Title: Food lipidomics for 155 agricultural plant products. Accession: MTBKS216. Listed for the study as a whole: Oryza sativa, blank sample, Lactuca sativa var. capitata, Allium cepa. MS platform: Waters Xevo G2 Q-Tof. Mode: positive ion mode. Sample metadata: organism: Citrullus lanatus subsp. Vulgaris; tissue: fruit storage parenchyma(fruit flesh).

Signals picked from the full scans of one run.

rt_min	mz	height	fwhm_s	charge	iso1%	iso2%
3.43	622.505	5.3e2	6	1	21	-
3.43	629.478	5.0e2	8	-	-	-
3.43	152.084	3.5e2	4	-	-	-
3.44	366.255	7.3e2	2	-	-	-
3.44	585.396	6.0e2	1	-	-	-
3.44	628.478	4.5e2	7	-	-	-
3.45	188.959	1.0e3	13	-	-	-
3.45	338.287	5.1e2	2	-	-	-
3.45	688.486	3.3e2	2	-	-	-
3.45	183.154	3.5e2	2	-	-	-
3.45	385.330	3.4e2	1	-	-	-
3.46	584.416	1.0e3	3	-	-	-
3.46	338.280	7.6e2	3	-	-	-
3.46	605.449	6.0e2	2	-	-	-
3.46	614.439	4.8e2	1	-	-	-
3.46	436.346	4.3e2	3	-	-	-
3.46	610.456	5.2e2	2	-	-	-
3.46	604.464	2.9e2	3	-	-	-
3.46	170.130	1.1e3	22	-	-	-
3.46	371.316	5.2e2	2	-	-	-
3.46	441.297	3.3e2	2	-	-	-
3.46	199.166	3.0e2	3	-	-	-
3.46	712.482	2.9e2	3	-	-	-
3.47	207.160	4.5e2	1	-	-	-
3.47	170.136	6.4e2	3	-	-	-
3.47	627.479	5.0e2	3	-	-	-
3.47	155.117	3.3e2	3	-	-	-
3.48	414.428	5.3e2	2	-	-	-
3.48	602.425	5.1e2	3	-	-	-
3.48	114.089	4.4e2	2	-	-	-
3.48	227.199	3.9e2	1	-	-	-
3.48	293.171	3.3e2	1	-	-	-
3.48	279.160	8.1e2	4	-	-	-
3.48	614.451	3.9e2	2	-	-	-
3.49	183.148	4.8e2	3	-	-	-
3.49	151.126	3.1e2	2	-	-	-
3.49	645.494	6.6e2	15	-	-	-
3.49	566.390	3.5e2	2	-	-	-
3.50	571.443	4.6e2	2	-	-	-
3.50	690.503	4.3e2	2	-	-	-
3.50	488.392	3.8e2	2	-	-	-
3.50	129.106	3.3e2	2	-	-	-
3.50	740.525	6.8e2	2	-	-	-
3.50	624.510	3.0e2	3	1	61	-
3.50	552.433	7.1e2	1	-	-	-
3.50	386.284	5.4e2	2	-	-	-
3.50	478.384	4.9e2	6	-	-	-
3.50	301.226	3.5e2	4	-	-	-
3.51	597.503	6.8e2	4	-	-	-
3.51	617.416	6.6e2	4	-	-	-
3.51	399.394	6.1e2	2	-	-	-
3.51	618.429	4.9e2	6	-	-	-
3.51	429.369	3.8e2	2	-	-	-
3.51	420.322	8.8e2	2	-	-	-
3.51	190.958	8.4e2	2	-	-	-
3.51	567.417	7.4e2	9	-	-	-
3.51	638.541	5.8e2	4	-	-	-
3.51	647.479	3.4e2	4	-	-	-
3.52	450.358	4.6e2	4	-	-	-
3.52	627.460	4.2e2	5	-	-	-
3.52	139.054	3.6e2	3	-	-	-
3.52	139.128	3.1e2	7	-	-	-
3.53	613.475	9.6e2	6	-	-	-
3.54	613.483	9.8e2	4	-	-	-
3.54	957.610	9.1e2	5	-	-	-
3.54	1024.658	4.2e2	3	-	-	-
3.54	943.593	4.1e2	3	-	-	-
3.55	752.518	9.5e2	4	-	-	-
3.55	941.421	7.8e2	3	1	47	-
3.55	575.491	7.0e2	3	-	-	-
3.55	982.641	6.3e2	4	-	-	-
3.55	975.543	5.4e2	4	-	-	-
3.57	856.516	4.8e2	5	-	-	-
3.57	838.543	4.0e2	5	-	-	-
3.57	207.158	3.7e2	4	-	-	-
3.58	614.480	5.6e2	5	-	-	-
3.58	871.458	4.7e2	4	-	-	-
3.58	169.135	1.0e3	18	-	-	-
3.58	627.478	4.1e2	6	-	-	-
3.58	566.401	3.5e2	3	-	-	-
3.59	588.449	8.2e2	6	-	-	-
3.59	599.505	7.0e2	5	-	-	-
3.59	552.430	3.6e2	6	-	-	-
3.60	199.171	4.1e2	6	-	-	-
3.61	646.497	1.0e3	10	-	-	-
3.61	781.538	9.9e2	6	-	-	-
3.61	170.151	6.2e2	3	-	-	-
3.62	646.476	4.8e2	7	-	-	-
3.62	800.508	4.4e2	5	-	-	-
3.62	614.463	3.5e2	15	-	-	-
3.64	570.447	8.6e2	4	-	-	-
3.64	573.501	6.4e2	6	-	-	-
3.64	427.387	3.5e2	4	-	-	-
3.64	399.356	3.1e2	4	-	-	-
3.65	740.531	9.5e2	6	-	-	-
3.65	574.501	6.3e2	3	-	-	-
3.65	782.535	3.3e2	3	-	-	-
3.65	611.461	3.7e2	3	-	-	-
3.65	644.483	3.5e2	10	-	-	-
3.65	185.120	3.2e2	11	-	-	-
